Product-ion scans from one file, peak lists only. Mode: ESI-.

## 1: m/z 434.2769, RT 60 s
mz  rel_int
160.8444  3420
154.0175  1052
122.9763  526
119.9762  789
80.9153  9999
78.9203  7360

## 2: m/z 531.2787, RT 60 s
mz  rel_int
487.2577  799
472.2281  639
434.2642  639
80.9140  479
78.9178  9999

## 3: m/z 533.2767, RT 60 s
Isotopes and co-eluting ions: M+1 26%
mz  rel_int
489.2668  2710
474.2335  898
119.9762  462
80.9165  9999
78.9178  1041

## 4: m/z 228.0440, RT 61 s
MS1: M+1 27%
mz  rel_int
164.0720  776
148.0457  1553
123.9804  1164
120.0501  776
106.9843  3437
96.9601  1164
80.9646  4167
79.9599  9999
78.9203  776
69.0012  776
42.0006  776

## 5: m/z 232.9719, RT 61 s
mz  rel_int
228.0369  833
160.9781  833
151.0945  417
145.0668  417
143.0478  833
129.0557  1250
127.0346  417
125.0137  417
119.9700  417
113.0224  417
106.9843  417
104.9159  833
97.9979  417
96.9587  417
80.9140  9999
79.9586  833
78.9203  1666
41.0030  417

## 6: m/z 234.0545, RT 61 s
mz  rel_int
183.0090  1074
164.0306  537
154.0070  537
152.0010  537
150.0203  1611
136.0085  1074
133.9952  537
127.0251  1611
126.0529  2148
124.0070  537
119.9777  537
106.9872  537
98.0271  1074
95.9581  1074
81.9577  537
80.9633  9999
79.9549  4960
78.9191  5102

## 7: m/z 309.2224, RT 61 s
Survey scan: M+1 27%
mz  rel_int
279.0372  1664
213.1428  1664
205.0293  1664
197.1166  2495
171.1030  1664
129.0525  2495
126.9031  832
126.0276  832
122.9794  1664
119.9808  1664
111.0826  832
99.0035  832
96.9615  2495
94.9804  832
91.0542  1664
80.9190  9999
79.9561  1664
78.9166  9862

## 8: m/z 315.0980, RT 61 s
mz  rel_int
255.2384  1846
223.0331  1846
213.0095  1846
168.9846  923
163.0422  1846
161.1350  1846
133.0647  923
129.0573  5537
124.0085  1846
122.9654  923
121.9747  923
119.9746  7690
98.0243  1846
96.9629  923
91.0555  9999
80.9190  1846
79.9574  923
78.9191  1846

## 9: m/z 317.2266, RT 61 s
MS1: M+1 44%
mz  rel_int
161.1279  3998
155.0289  3998
129.0557  7997
125.0074  1999
124.0070  3998
122.9825  1999
121.0514  1999
119.9777  6001
116.0468  3998
115.0362  3998
100.9327  1999
96.9601  9999
91.0609  3998
80.9153  3998
79.9536  3998
78.9191  6001
59.0116  6001
57.0366  1999

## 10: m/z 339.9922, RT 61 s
mz  rel_int
258.0661  1294
236.0535  1294
194.0135  9999
178.0208  647
173.0367  647
169.0851  647
152.0114  647
149.9790  647
131.0638  647
129.0589  647
124.0054  1294
122.9732  6210
119.9823  647
96.9615  647
94.9859  647
80.9140  2588
79.9574  1941
78.9191  1294

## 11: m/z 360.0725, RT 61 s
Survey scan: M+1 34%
mz  rel_int
333.1789  2329
316.1567  1553
300.0189  1553
296.1055  1553
262.0865  1553
252.1138  1553
209.0714  1553
164.0396  1553
147.0130  1553
124.0101  2329
122.9763  1553
106.9800  5082
96.9629  2329
83.9286  776
80.9646  9999
79.9574  3105
78.9178  2329
42.0006  776

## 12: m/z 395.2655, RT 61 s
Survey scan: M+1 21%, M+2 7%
mz  rel_int
360.0567  3189
296.0910  797
293.0375  1595
253.1100  797
227.2016  1595
216.0000  797
185.0431  797
167.0192  797
129.0589  1595
124.0148  797
122.9809  797
96.9601  797
94.9791  2392
91.0569  797
80.9165  3986
79.9574  3189
78.9191  2392
61.9866  9999

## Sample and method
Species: Haliotis discus hannai
Acquired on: ABI Sciex 5600 TripleTOF
Treatment: 31 °C acute heat for 3 hours
Acclimation: 30 °C for 62 days
Material: hepatopancreas
Method: negative ion mode, HILIC
This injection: heat exposure: group H exposure to 31°C for 3hours; chromatography: HILIC; Acquity UPLC BEH Amide (100 x 2.1mm, 1.7µm)
Data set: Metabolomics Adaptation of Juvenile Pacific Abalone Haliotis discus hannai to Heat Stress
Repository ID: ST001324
